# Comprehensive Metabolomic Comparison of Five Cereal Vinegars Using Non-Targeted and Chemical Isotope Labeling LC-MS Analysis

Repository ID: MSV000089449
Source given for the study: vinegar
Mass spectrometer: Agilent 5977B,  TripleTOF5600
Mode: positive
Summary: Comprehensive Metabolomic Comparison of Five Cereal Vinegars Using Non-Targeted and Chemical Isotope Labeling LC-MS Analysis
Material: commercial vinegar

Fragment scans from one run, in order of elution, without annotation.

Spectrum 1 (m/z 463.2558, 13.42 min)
| m/z | rel. int. |
|---|---|
| 229.1530 | 999 |
| 70.0667 | 217 |
| 207.1099 | 170 |
| 120.0815 | 104 |
| 162.0898 | 60 |
| 235.1125 | 41 |
| 183.1561 | 39 |
| 366.1738 | 28 |
| 68.0510 | 27 |

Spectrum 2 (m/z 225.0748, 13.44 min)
| m/z | rel. int. |
|---|---|
| 209.0316 | 999 |
| 192.9998 | 534 |
| 137.0558 | 154 |
| 166.9808 | 97 |
| 151.0789 | 92 |
| 177.9579 | 75 |
| 152.0962 | 69 |
| 164.9669 | 60 |
| 182.0791 | 51 |
| 179.1091 | 50 |
| 77.0405 | 49 |
| 95.0614 | 37 |
| 65.0449 | 30 |
| 168.0777 | 24 |
| 162.9524 | 24 |
| 119.0536 | 20 |

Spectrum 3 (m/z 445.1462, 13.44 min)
| m/z | rel. int. |
|---|---|
| 341.0352 | 999 |
| 86.0985 | 780 |
| 427.2838 | 699 |
| 201.1214 | 671 |
| 70.0675 | 566 |
| 427.1525 | 559 |
| 427.1832 | 419 |
| 173.1233 | 400 |
| 217.0728 | 399 |
| 248.0663 | 373 |
| 245.1938 | 371 |
| 288.1339 | 344 |
| 173.1413 | 267 |
| 248.0511 | 213 |
| 84.0415 | 186 |
| 428.1696 | 140 |
| 399.1918 | 135 |
| 147.0616 | 82 |

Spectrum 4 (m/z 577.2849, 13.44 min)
| m/z | rel. int. |
|---|---|
| 333.1785 | 999 |
| 305.1775 | 797 |
| 360.1230 | 692 |
| 559.2915 | 647 |
| 541.2531 | 637 |
| 425.1438 | 564 |
| 238.0878 | 422 |
| 248.1044 | 287 |
| 434.2217 | 285 |
| 406.2323 | 184 |
| 297.1361 | 157 |
| 70.0678 | 153 |
| 261.1273 | 147 |

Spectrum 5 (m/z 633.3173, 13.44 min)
| m/z | rel. int. |
|---|---|
| 213.1144 | 999 |
| 615.2893 | 637 |
| 86.0974 | 595 |
| 279.1392 | 572 |
| 259.0913 | 551 |
| 208.0855 | 493 |
| 183.1203 | 463 |
| 197.1216 | 360 |
| 405.1592 | 344 |
| 147.0770 | 311 |
| 70.0640 | 143 |

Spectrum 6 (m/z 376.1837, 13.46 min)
| m/z | rel. int. |
|---|---|
| 376.1811 | 999 |
| 229.1572 | 575 |
| 358.1880 | 446 |
| 120.0843 | 317 |
| 245.1330 | 256 |
| 70.0665 | 235 |
| 178.0831 | 181 |
| 304.0837 | 158 |
| 323.1938 | 130 |
| 120.0753 | 99 |
| 266.0901 | 89 |
| 201.0803 | 77 |
| 132.0990 | 62 |
| 72.0808 | 62 |
| 281.0144 | 61 |
| 245.1092 | 28 |
| 57.0583 | 21 |

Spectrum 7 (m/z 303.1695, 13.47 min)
| m/z | rel. int. |
|---|---|
| 158.0954 | 999 |
| 143.0737 | 476 |
| 168.0809 | 224 |
| 137.0614 | 189 |
| 303.1666 | 145 |
| 74.0241 | 92 |
| 130.0599 | 82 |
| 154.0655 | 81 |
| 211.0971 | 69 |
| 188.0756 | 65 |
| 144.0833 | 64 |
| 142.0823 | 57 |
| 130.0694 | 54 |
| 154.0570 | 44 |
| 146.0604 | 43 |
| 77.0411 | 42 |
| 131.0904 | 41 |
| 118.0624 | 39 |
| 93.0556 | 35 |
| 156.0771 | 30 |
| 120.0790 | 26 |

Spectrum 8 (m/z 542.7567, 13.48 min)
| m/z | rel. int. |
|---|---|
| 226.1177 | 999 |
| 263.1377 | 900 |
| 136.0755 | 512 |
| 70.0684 | 470 |
| 278.1450 | 432 |
| 389.1806 | 386 |
| 488.2414 | 304 |
| 181.0960 | 273 |
| 486.2290 | 272 |
| 233.1297 | 266 |
| 119.0476 | 260 |
| 486.2542 | 224 |
| 451.2296 | 200 |
| 166.0864 | 196 |
| 115.0882 | 156 |
| 340.1956 | 147 |
| 451.2059 | 139 |
| 208.1050 | 125 |
| 209.0890 | 115 |
| 91.0584 | 111 |
| 84.0454 | 106 |
| 353.1048 | 82 |
| 488.2554 | 64 |
| 469.2228 | 63 |
| 198.1181 | 61 |
| 441.2262 | 61 |
| 427.2780 | 60 |
| 337.1561 | 53 |
| 181.1073 | 39 |
| 209.0970 | 31 |
| 330.1381 | 26 |
| 320.1250 | 26 |

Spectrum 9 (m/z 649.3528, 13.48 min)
| m/z | rel. int. |
|---|---|
| 649.3439 | 999 |
| 263.1377 | 929 |
| 387.2292 | 601 |
| 298.1772 | 302 |
| 185.0918 | 223 |
| 316.1830 | 175 |
| 369.2200 | 126 |
| 203.1020 | 78 |
| 70.0685 | 73 |
| 334.1848 | 53 |
| 307.0986 | 51 |
| 175.1128 | 48 |
| 215.1377 | 43 |
| 334.1769 | 40 |
| 169.0956 | 38 |
| 74.0634 | 38 |
| 157.1279 | 37 |
| 144.1013 | 35 |
| 86.0958 | 27 |
| 187.1431 | 20 |

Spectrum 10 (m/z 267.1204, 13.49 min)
| m/z | rel. int. |
|---|---|
| 267.1232 | 999 |
| 105.0344 | 327 |
| 156.8901 | 171 |
| 80.0537 | 163 |
| 77.0328 | 160 |
| 231.1393 | 138 |
| 97.0650 | 135 |
| 157.0979 | 114 |
| 133.0623 | 105 |
| 56.9669 | 103 |
| 141.0673 | 54 |

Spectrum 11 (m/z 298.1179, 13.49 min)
| m/z | rel. int. |
|---|---|
| 181.0750 | 999 |
| 154.0637 | 440 |
| 209.0705 | 266 |
| 180.0647 | 172 |
| 127.0551 | 106 |
| 282.0289 | 86 |
| 282.0462 | 81 |
| 266.0154 | 70 |
| 249.9836 | 63 |
| 266.0311 | 56 |
| 208.0366 | 33 |
| 208.0977 | 33 |
| 128.0571 | 32 |
| 192.0105 | 32 |
| 221.0256 | 25 |
| 77.0423 | 25 |
| 199.0881 | 24 |
| 179.0609 | 23 |
| 153.0603 | 21 |

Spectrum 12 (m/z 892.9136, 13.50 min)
| m/z | rel. int. |
|---|---|
| 279.1334 | 999 |
| 892.9146 | 632 |
| 597.2818 | 544 |
| 695.3240 | 323 |
| 822.3969 | 287 |
| 719.3332 | 254 |
| 451.2396 | 236 |
| 226.1237 | 200 |
| 441.1964 | 197 |
| 685.3431 | 189 |
| 278.1473 | 158 |
| 389.1697 | 153 |
| 136.0744 | 149 |
| 702.3172 | 147 |
| 719.3521 | 134 |
| 208.1130 | 128 |
| 822.3506 | 128 |
| 614.2971 | 110 |
| 226.1143 | 109 |
| 441.2119 | 93 |
| 407.1850 | 90 |
| 719.3010 | 90 |
| 636.3048 | 84 |
| 505.2476 | 75 |
| 875.4180 | 66 |
| 354.1343 | 63 |
| 115.0866 | 60 |
| 70.0679 | 51 |
| 413.2323 | 45 |
| 695.3722 | 44 |
| 389.1931 | 33 |
| 875.3909 | 33 |
| 598.2900 | 27 |
| 406.2180 | 22 |
| 337.1469 | 20 |

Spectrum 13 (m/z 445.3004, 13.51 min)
| m/z | rel. int. |
|---|---|
| 173.1269 | 999 |
| 201.1221 | 579 |
| 245.1845 | 563 |
| 86.0979 | 560 |
| 314.2053 | 272 |
| 199.1788 | 58 |
| 128.1060 | 51 |
| 69.0697 | 40 |
| 87.0544 | 35 |
| 105.0653 | 35 |
| 60.0482 | 31 |
| 427.1352 | 28 |
| 427.1877 | 28 |
| 269.1848 | 25 |
| 429.0814 | 21 |
| 229.0843 | 21 |

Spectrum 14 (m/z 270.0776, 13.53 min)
| m/z | rel. int. |
|---|---|
| 211.0435 | 999 |
| 224.1256 | 362 |
| 168.0760 | 296 |
| 126.9849 | 242 |
| 229.0549 | 224 |
| 165.0342 | 207 |
| 70.9583 | 203 |
| 182.0915 | 199 |
| 197.1184 | 189 |
| 137.0080 | 181 |
| 223.1301 | 180 |
| 156.0777 | 168 |
| 82.9599 | 147 |
| 55.9384 | 120 |
| 72.9401 | 109 |
| 56.9472 | 81 |
| 196.0970 | 75 |
| 179.0160 | 72 |
| 181.0860 | 63 |
| 134.9869 | 62 |
| 81.0699 | 60 |
| 120.9754 | 59 |
| 183.0162 | 54 |
| 167.0237 | 52 |
| 166.0621 | 52 |
| 153.0009 | 50 |
| 67.0539 | 49 |
| 78.0340 | 47 |
| 252.1241 | 43 |
| 209.0251 | 39 |
| 55.0556 | 35 |
| 146.9906 | 33 |
| 101.9389 | 27 |
| 96.9753 | 26 |
| 71.9359 | 23 |

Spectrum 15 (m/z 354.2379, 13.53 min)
| m/z | rel. int. |
|---|---|
| 144.1005 | 999 |
| 70.0673 | 651 |
| 183.1512 | 363 |
| 211.1422 | 109 |
| 195.1107 | 104 |
| 183.1138 | 91 |
| 86.0979 | 76 |
| 84.0453 | 69 |
| 241.1516 | 58 |
| 337.1223 | 55 |
| 257.1840 | 54 |
| 167.1541 | 48 |
| 72.0822 | 39 |
| 235.1809 | 34 |
| 116.0751 | 32 |
| 168.1070 | 29 |
| 310.0858 | 26 |
| 354.2374 | 21 |
| 195.0693 | 21 |

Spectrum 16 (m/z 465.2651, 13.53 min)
| m/z | rel. int. |
|---|---|
| 352.2316 | 999 |
| 352.2133 | 799 |
| 231.1618 | 445 |
| 120.0768 | 408 |
| 86.0993 | 346 |
| 282.1785 | 268 |
| 229.1643 | 242 |
| 419.2471 | 218 |
| 145.0831 | 192 |
| 229.1547 | 161 |
| 218.0803 | 157 |
| 72.0814 | 136 |
| 136.0778 | 124 |
| 341.1259 | 98 |
| 253.1615 | 85 |
| 230.1460 | 81 |
| 72.0865 | 45 |

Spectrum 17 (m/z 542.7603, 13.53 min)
| m/z | rel. int. |
|---|---|
| 263.1428 | 999 |
| 226.1144 | 726 |
| 70.0670 | 488 |
| 136.0754 | 485 |
| 278.1451 | 444 |
| 451.1947 | 283 |
| 263.1254 | 270 |
| 261.1193 | 215 |
| 198.1185 | 187 |
| 389.1904 | 131 |
| 166.0885 | 86 |
| 115.0844 | 71 |
| 389.1765 | 66 |
| 233.1293 | 51 |

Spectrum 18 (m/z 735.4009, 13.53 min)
| m/z | rel. int. |
|---|---|
| 620.3279 | 999 |
| 507.2503 | 842 |
| 394.1716 | 531 |
| 283.1415 | 225 |
| 479.2608 | 225 |
| 735.3950 | 130 |
| 254.1498 | 104 |
| 186.0839 | 96 |
| 209.0921 | 88 |
| 366.1855 | 60 |
| 592.3423 | 55 |
| 299.1720 | 54 |
| 490.2062 | 44 |
| 197.1232 | 40 |
| 592.3634 | 38 |
| 490.2280 | 35 |
| 575.2952 | 34 |
| 75.0571 | 31 |
| 592.3195 | 28 |
| 462.2290 | 27 |
| 314.1523 | 25 |
| 181.0930 | 25 |
| 477.7226 | 25 |
| 366.1623 | 24 |
| 169.0565 | 20 |
| 314.1706 | 20 |
| 554.2598 | 20 |

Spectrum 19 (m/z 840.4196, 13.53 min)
| m/z | rel. int. |
|---|---|
| 469.2381 | 999 |
| 244.1281 | 942 |
| 597.3127 | 360 |
| 226.1188 | 327 |
| 616.3209 | 112 |
| 147.0772 | 81 |
| 616.2855 | 75 |
| 70.0683 | 73 |
| 821.3221 | 57 |
| 470.2218 | 49 |
| 227.0998 | 46 |
| 805.4501 | 43 |
| 373.2053 | 39 |
| 355.1589 | 38 |
| 630.3171 | 38 |
| 115.0911 | 38 |
| 597.2794 | 37 |
| 466.2057 | 32 |
| 822.4307 | 29 |
| 452.2214 | 27 |
| 569.3101 | 24 |
| 245.1364 | 24 |
| 244.1514 | 23 |
| 465.2204 | 22 |
| 452.1972 | 21 |

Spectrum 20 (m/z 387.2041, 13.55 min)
| m/z | rel. int. |
|---|---|
| 213.0788 | 999 |
| 195.0697 | 494 |
| 231.0835 | 107 |
| 147.0542 | 65 |
| 369.1154 | 65 |
| 211.0712 | 59 |
| 341.1872 | 50 |
| 211.1031 | 39 |
| 199.0572 | 38 |
| 72.0836 | 34 |
| 184.1079 | 27 |
| 169.0726 | 26 |
| 231.0948 | 26 |
| 86.0986 | 25 |
| 120.0812 | 22 |
| 270.1978 | 22 |
| 269.0786 | 22 |

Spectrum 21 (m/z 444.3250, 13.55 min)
| m/z | rel. int. |
|---|---|
| 154.0855 | 999 |
| 213.1622 | 633 |
| 86.0988 | 632 |
| 185.1627 | 590 |
| 70.0674 | 492 |
| 232.1746 | 472 |
| 214.1632 | 453 |
| 251.1278 | 392 |
| 211.1093 | 360 |
| 355.2400 | 350 |
| 72.0821 | 315 |
| 143.0866 | 296 |
| 444.3234 | 261 |
| 186.1731 | 253 |
| 251.1486 | 245 |
| 193.0737 | 172 |
| 144.1080 | 149 |
| 285.0876 | 105 |
| 239.0904 | 96 |
| 231.1640 | 94 |
| 145.1000 | 75 |
| 55.0572 | 46 |

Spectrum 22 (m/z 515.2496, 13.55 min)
| m/z | rel. int. |
|---|---|
| 144.1008 | 999 |
| 136.0775 | 841 |
| 515.2430 | 814 |
| 307.1538 | 451 |
| 307.1721 | 406 |
| 70.0658 | 343 |
| 497.2493 | 287 |
| 497.2083 | 230 |
| 209.0954 | 224 |
| 181.0928 | 208 |
| 307.1884 | 203 |
| 469.2518 | 167 |
| 202.1026 | 146 |
| 287.0903 | 131 |
| 201.0897 | 110 |
| 287.1130 | 87 |
| 110.0706 | 81 |
| 189.1271 | 71 |
| 119.0527 | 56 |
| 213.1493 | 38 |
| 209.0770 | 37 |
| 208.0641 | 37 |
| 119.0450 | 28 |

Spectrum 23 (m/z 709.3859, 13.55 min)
| m/z | rel. int. |
|---|---|
| 594.3254 | 999 |
| 368.1493 | 676 |
| 481.2386 | 637 |
| 240.0969 | 376 |
| 481.2579 | 341 |
| 453.2390 | 251 |
| 368.1678 | 249 |
| 709.3956 | 166 |
| 227.1030 | 150 |
| 212.1091 | 136 |
| 481.2188 | 123 |
| 594.2791 | 91 |
| 222.0913 | 83 |
| 257.1255 | 80 |
| 84.0446 | 57 |
| 222.1010 | 56 |
| 436.2187 | 52 |
| 247.1095 | 39 |
| 594.2645 | 30 |
| 577.1848 | 30 |
| 566.3224 | 30 |
| 522.2744 | 28 |
| 101.0672 | 25 |

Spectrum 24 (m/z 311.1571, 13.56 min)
| m/z | rel. int. |
|---|---|
| 311.1538 | 999 |
| 213.0816 | 135 |
| 165.0695 | 133 |
| 207.0301 | 119 |
| 203.0713 | 118 |
| 195.0691 | 115 |
| 191.0884 | 114 |
| 211.0384 | 90 |
| 211.0220 | 90 |
| 190.9957 | 86 |
| 127.9875 | 70 |
| 197.9992 | 58 |
| 221.0695 | 31 |
| 105.0679 | 21 |
| 83.0840 | 19 |
| 56.9656 | 16 |

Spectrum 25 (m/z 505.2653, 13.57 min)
| m/z | rel. int. |
|---|---|
| 277.1164 | 999 |
| 120.0796 | 861 |
| 229.1529 | 851 |
| 249.1238 | 765 |
| 277.1455 | 468 |
| 487.2465 | 373 |
| 390.1965 | 370 |
| 86.0973 | 278 |
| 84.0429 | 275 |
| 116.0683 | 222 |
| 70.0700 | 220 |
| 342.2332 | 139 |
| 136.0789 | 131 |
| 70.0668 | 126 |
| 117.0722 | 122 |
| 283.0818 | 95 |
| 121.0892 | 83 |
| 213.0544 | 55 |
| 199.1138 | 53 |

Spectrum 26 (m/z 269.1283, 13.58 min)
| m/z | rel. int. |
|---|---|
| 223.1222 | 999 |
| 167.0719 | 489 |
| 181.0868 | 381 |
| 196.1147 | 368 |
| 251.1154 | 312 |
| 180.0791 | 259 |
| 182.0864 | 189 |
| 206.0942 | 186 |
| 154.0682 | 164 |
| 241.1338 | 138 |
| 208.1012 | 131 |
| 183.0930 | 131 |
| 166.0647 | 130 |
| 207.0963 | 116 |
| 168.0693 | 91 |
| 191.0738 | 86 |
| 139.0563 | 54 |
| 151.0492 | 51 |
| 204.0847 | 44 |
| 178.0693 | 39 |
| 140.0471 | 37 |
| 117.0567 | 36 |
| 193.0749 | 32 |
| 205.0954 | 30 |
| 127.9930 | 28 |
| 128.0673 | 28 |
| 55.9390 | 28 |
| 205.0778 | 24 |

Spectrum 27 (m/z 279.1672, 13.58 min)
| m/z | rel. int. |
|---|---|
| 149.0224 | 999 |
| 86.0978 | 171 |
| 201.0448 | 113 |
| 121.0274 | 99 |
| 120.0809 | 97 |
| 166.0840 | 69 |
| 65.0406 | 59 |
| 173.0494 | 33 |
| 93.0334 | 26 |
| 103.0574 | 25 |

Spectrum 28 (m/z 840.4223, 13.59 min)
| m/z | rel. int. |
|---|---|
| 840.4142 | 999 |
| 244.1273 | 706 |
| 469.2382 | 510 |
| 226.1168 | 207 |
| 597.2995 | 145 |
| 452.2098 | 115 |
| 616.3058 | 114 |
| 597.2762 | 79 |
| 373.1914 | 58 |
| 227.1053 | 57 |
| 147.0755 | 57 |
| 451.2341 | 52 |
| 597.3197 | 50 |
| 434.1975 | 40 |
| 354.1728 | 38 |
| 486.2864 | 36 |
| 337.1507 | 35 |
| 70.0663 | 31 |
| 115.0816 | 29 |
| 120.0788 | 27 |
| 198.1223 | 25 |
| 120.0850 | 18 |
| 209.0942 | 16 |
| 822.3905 | 16 |

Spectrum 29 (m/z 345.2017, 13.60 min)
| m/z | rel. int. |
|---|---|
| 158.0981 | 999 |
| 159.0966 | 902 |
| 186.1104 | 499 |
| 143.0649 | 304 |
| 72.0845 | 283 |
| 141.0998 | 283 |
| 184.0868 | 259 |
| 86.0993 | 251 |
| 144.0803 | 248 |
| 55.0601 | 212 |
| 169.0863 | 207 |
| 168.0797 | 185 |
| 173.0975 | 167 |
| 299.1006 | 165 |
| 245.1240 | 149 |
| 136.0332 | 148 |
| 214.0878 | 140 |
| 161.9593 | 121 |
| 85.0450 | 117 |
| 119.0811 | 104 |
| 230.0099 | 96 |
| 197.0749 | 89 |
| 170.0806 | 83 |
| 165.0550 | 82 |
| 72.0774 | 81 |
| 70.0730 | 80 |
| 142.1074 | 76 |
| 133.1028 | 73 |
| 123.0492 | 70 |
| 91.0522 | 61 |
| 155.0706 | 59 |
| 151.0435 | 59 |
| 84.0834 | 58 |
| 55.9345 | 48 |
| 152.0578 | 39 |
| 97.0259 | 31 |

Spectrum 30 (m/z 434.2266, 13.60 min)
| m/z | rel. int. |
|---|---|
| 362.1706 | 999 |
| 178.0896 | 374 |
| 362.1498 | 356 |
| 229.1554 | 319 |
| 249.0789 | 295 |
| 231.0672 | 213 |
| 279.0684 | 156 |
| 362.1895 | 134 |
| 171.0039 | 122 |
| 70.0667 | 117 |
| 119.0773 | 102 |
| 144.0936 | 84 |
| 144.1054 | 84 |
| 249.0945 | 74 |
| 242.0904 | 73 |

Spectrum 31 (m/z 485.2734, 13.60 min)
| m/z | rel. int. |
|---|---|
| 485.2713 | 999 |
| 467.2608 | 401 |
| 326.1744 | 289 |
| 197.1372 | 260 |
| 354.1821 | 254 |
| 466.2102 | 146 |
| 439.1682 | 141 |
| 175.1177 | 134 |
| 198.0568 | 119 |
| 372.1407 | 98 |
| 86.0977 | 78 |
| 449.2154 | 71 |
| 181.0701 | 68 |
| 130.0441 | 58 |
| 70.0679 | 56 |
| 241.0879 | 52 |
| 467.2209 | 36 |
| 95.0530 | 33 |

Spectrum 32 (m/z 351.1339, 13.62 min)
| m/z | rel. int. |
|---|---|
| 351.1368 | 999 |
| 275.1169 | 261 |
| 305.1277 | 204 |
| 293.0912 | 200 |
| 260.0837 | 122 |
| 234.1097 | 121 |
| 289.0879 | 94 |
| 206.0860 | 89 |
| 333.1310 | 75 |
| 277.0927 | 69 |
| 276.1282 | 69 |
| 261.0966 | 67 |
| 333.1120 | 63 |
| 208.1027 | 60 |
| 263.0909 | 56 |
| 303.1008 | 48 |
| 236.1004 | 48 |
| 287.1368 | 47 |
| 273.1029 | 45 |
| 265.1068 | 45 |
| 247.0850 | 43 |
| 247.1227 | 43 |
| 231.0963 | 42 |
| 220.0917 | 41 |
| 219.0942 | 41 |
| 214.0681 | 40 |
| 195.0908 | 38 |
| 302.1200 | 36 |
| 249.0917 | 33 |
| 242.1348 | 32 |
| 237.0978 | 32 |
| 236.0906 | 32 |
| 209.1117 | 30 |
| 305.1395 | 30 |
| 149.0207 | 25 |
| 302.0887 | 24 |

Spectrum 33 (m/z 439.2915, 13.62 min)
| m/z | rel. int. |
|---|---|
| 144.1020 | 999 |
| 70.0678 | 871 |
| 169.1348 | 866 |
| 197.1290 | 692 |
| 296.1970 | 524 |
| 351.1422 | 428 |
| 72.0821 | 291 |
| 243.1587 | 237 |
| 280.0795 | 191 |
| 183.1459 | 154 |
| 98.0653 | 113 |
| 136.9995 | 89 |
| 422.6622 | 78 |
| 421.1462 | 78 |
| 417.1762 | 78 |
| 296.2122 | 65 |
| 167.1184 | 49 |

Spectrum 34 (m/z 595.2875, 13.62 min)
| m/z | rel. int. |
|---|---|
| 377.1837 | 999 |
| 120.0805 | 229 |
| 155.0800 | 214 |
| 223.1060 | 211 |
| 177.1003 | 164 |
| 70.0667 | 159 |
| 280.1341 | 144 |
| 280.1137 | 103 |
| 345.1836 | 103 |
| 373.1826 | 95 |
| 372.1719 | 95 |
| 357.0523 | 93 |
| 86.0994 | 91 |
| 308.1702 | 86 |
| 289.1371 | 84 |
| 377.2132 | 72 |
| 363.1354 | 70 |
| 355.0539 | 69 |
| 205.1025 | 53 |
| 269.1572 | 40 |
| 577.2830 | 30 |
| 379.2361 | 24 |
| 302.1635 | 21 |

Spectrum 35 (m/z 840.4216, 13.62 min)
| m/z | rel. int. |
|---|---|
| 840.4268 | 999 |
| 244.1281 | 758 |
| 469.2409 | 426 |
| 597.3060 | 228 |
| 488.2585 | 167 |
| 226.1187 | 167 |
| 217.1348 | 89 |
| 488.2354 | 86 |
| 353.1796 | 85 |
| 147.0748 | 84 |
| 450.2297 | 70 |
| 452.2133 | 63 |
| 227.1033 | 57 |
| 616.3032 | 53 |
| 569.3013 | 45 |
| 616.2781 | 41 |
| 616.3221 | 41 |
| 597.2818 | 41 |
| 469.2827 | 38 |
| 434.2048 | 37 |
| 70.0672 | 37 |
| 262.1592 | 36 |
| 486.2640 | 31 |
| 115.0896 | 25 |
| 372.1787 | 23 |
| 245.1274 | 23 |
| 822.2385 | 20 |
| 796.3560 | 20 |
| 441.2586 | 20 |
| 355.1660 | 18 |

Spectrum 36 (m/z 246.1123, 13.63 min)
| m/z | rel. int. |
|---|---|
| 200.1094 | 999 |
| 103.0528 | 680 |
| 98.0625 | 282 |
| 144.0803 | 240 |
| 120.0842 | 231 |
| 79.0539 | 150 |
| 77.0403 | 130 |
| 145.0854 | 127 |
| 158.1017 | 106 |
| 181.0624 | 85 |
| 115.0486 | 68 |
| 84.9636 | 58 |
| 98.0587 | 42 |
| 131.0470 | 24 |
| 107.0474 | 22 |
| 98.9776 | 21 |

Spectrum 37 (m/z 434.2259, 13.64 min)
| m/z | rel. int. |
|---|---|
| 434.2269 | 999 |
| 249.0788 | 144 |
| 275.1450 | 124 |
| 132.0800 | 91 |
| 416.2097 | 68 |
| 303.1393 | 58 |
| 229.1615 | 50 |
| 362.1845 | 39 |
| 303.1565 | 29 |
| 130.0634 | 28 |
| 86.1018 | 23 |
| 102.0556 | 17 |
| 245.1841 | 13 |
| 229.1448 | 13 |
| 178.0763 | 11 |

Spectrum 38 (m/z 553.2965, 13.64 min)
| m/z | rel. int. |
|---|---|
| 394.1766 | 999 |
| 328.1886 | 706 |
| 553.2958 | 526 |
| 186.0881 | 503 |
| 209.0847 | 469 |
| 544.7331 | 365 |
| 181.0972 | 361 |
| 271.1667 | 350 |
| 417.6915 | 320 |
| 237.1202 | 241 |
| 197.1266 | 220 |
| 536.2068 | 207 |
| 283.1318 | 206 |
| 490.2310 | 198 |
| 181.0536 | 181 |
| 86.0953 | 166 |
| 283.1466 | 150 |
| 375.6580 | 130 |
| 345.2093 | 125 |
| 328.1759 | 122 |
| 70.0675 | 112 |
| 254.1615 | 107 |
| 75.0563 | 107 |
| 160.1307 | 85 |
| 536.2640 | 52 |
| 522.2323 | 51 |
| 129.0714 | 51 |
| 366.1779 | 43 |
| 341.1414 | 41 |
| 84.0425 | 41 |
| 273.1017 | 37 |
| 235.0746 | 34 |
| 220.1011 | 33 |
| 101.0693 | 22 |

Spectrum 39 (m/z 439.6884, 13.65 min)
| m/z | rel. int. |
|---|---|
| 417.1876 | 999 |
| 144.1027 | 479 |
| 431.1725 | 451 |
| 408.1788 | 293 |
| 366.1606 | 277 |
| 264.0636 | 177 |
| 375.6678 | 140 |
| 84.0434 | 133 |
| 375.6528 | 105 |
| 70.0680 | 91 |
| 148.0842 | 88 |
| 409.1673 | 73 |
| 367.1591 | 69 |
| 296.1905 | 62 |
| 138.0580 | 43 |

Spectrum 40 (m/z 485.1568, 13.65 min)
| m/z | rel. int. |
|---|---|
| 216.0674 | 999 |
| 217.0885 | 363 |
| 198.0578 | 299 |
| 167.0163 | 231 |
| 356.1224 | 211 |
| 221.0549 | 200 |
| 152.0544 | 179 |
| 467.3095 | 145 |
| 191.0710 | 124 |
| 249.0578 | 106 |
| 70.0671 | 103 |
| 105.0008 | 92 |
| 388.1944 | 88 |
| 356.0904 | 85 |
| 147.0804 | 81 |
| 116.0739 | 72 |
| 84.0505 | 62 |
| 175.1106 | 59 |
| 170.0678 | 58 |
| 120.0743 | 49 |
| 227.1669 | 34 |
| 155.0096 | 28 |
| 120.0820 | 25 |
